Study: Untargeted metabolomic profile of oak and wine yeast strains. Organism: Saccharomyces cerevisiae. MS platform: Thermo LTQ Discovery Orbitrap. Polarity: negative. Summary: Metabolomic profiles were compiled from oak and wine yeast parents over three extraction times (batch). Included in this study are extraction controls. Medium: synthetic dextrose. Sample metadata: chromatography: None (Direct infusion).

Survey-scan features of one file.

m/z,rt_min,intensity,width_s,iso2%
198.906,0.39,7.7e4,13,-
318.901,0.39,7.1e4,15,-
332.999,0.39,4.8e4,13,-
302.891,0.39,4.5e4,5,-
194.034,0.39,3.7e4,6,-
376.813,0.39,3.0e4,9,-
196.818,0.40,2.9e4,18,-
116.960,0.41,2.2e5,15,-
320.844,0.41,1.0e5,14,-
145.099,0.41,5.8e4,14,-
354.833,0.41,5.1e4,16,-
318.865,0.41,2.8e4,4,-
173.105,0.41,3.7e5,23,-
270.849,0.41,8.8e4,14,-
188.904,0.42,4.1e4,14,-
178.060,0.42,3.7e4,17,-
220.888,0.43,7.3e5,16,-
342.826,0.43,1.6e5,13,-
276.854,0.43,1.0e5,15,-
115.017,0.43,1.0e5,20,-
150.948,0.43,5.1e4,16,-
388.853,0.43,3.2e4,5,-
154.916,0.44,5.5e4,12,-
195.755,0.44,4.4e4,12,-
699.957,0.44,3.9e4,5,-
279.003,0.44,3.1e4,7,-
66.086,0.44,2.8e4,11,-
254.875,0.45,1.4e5,21,-
304.870,0.45,1.1e5,15,-
196.963,0.45,7.5e4,12,-
60.993,0.45,6.0e4,11,-
262.879,0.45,3.9e4,9,-
486.060,0.45,3.3e4,5,-
328.850,0.45,3.2e4,6,-
94.981,0.46,2.7e6,25,-
260.880,0.46,2.8e5,17,-
160.950,0.46,2.6e5,11,-
192.995,0.46,2.2e5,24,-
159.007,0.46,1.4e5,16,-
144.976,0.46,1.2e5,7,-
381.233,0.46,4.2e4,8,-
302.891,0.46,4.0e4,5,-
118.943,0.46,3.0e4,3,-
302.927,0.47,1.7e5,14,-
322.843,0.47,2.6e4,2,-
308.928,0.48,5.7e4,21,-
156.955,0.48,4.6e4,3,-
323.190,0.49,4.8e4,13,-
250.907,0.49,4.0e4,11,-
211.914,0.49,2.7e4,6,-
293.101,0.50,2.8e4,4,-
225.008,0.50,3.0e4,6,-
212.912,0.50,2.4e4,4,-
322.884,0.51,2.9e4,3,-
317.025,0.53,5.8e4,16,-
295.265,0.53,2.9e4,7,-
222.927,0.53,2.1e4,4,-
448.792,0.54,3.4e4,5,-
79.958,0.54,2.9e4,2,-
317.592,0.54,2.6e4,4,-
60.993,0.55,6.7e4,4,-
276.980,0.55,4.9e4,10,-
486.089,0.55,4.7e4,6,-
311.296,0.55,4.6e4,12,-
360.840,0.55,4.3e4,13,-
382.819,0.55,4.3e4,10,-
173.958,0.55,4.0e4,6,-
286.917,0.56,4.3e4,12,-
278.852,0.56,2.6e4,4,-
143.108,0.58,3.5e4,9,-
279.164,0.58,3.3e4,5,-
216.125,0.58,3.0e4,3,-
241.218,0.58,2.8e4,4,-
295.265,0.58,3.2e4,2,-
79.958,0.62,3.8e4,3,-
141.054,0.62,2.6e4,5,-
178.964,0.63,3.5e4,17,-
100.986,0.63,1.3e5,19,-
94.981,0.65,2.5e6,3,-
60.993,0.65,3.4e4,2,-
57.035,0.66,8.5e4,7,-
195.747,0.66,6.6e4,5,-
399.748,0.66,3.5e4,2,-
145.099,0.67,2.7e4,4,-
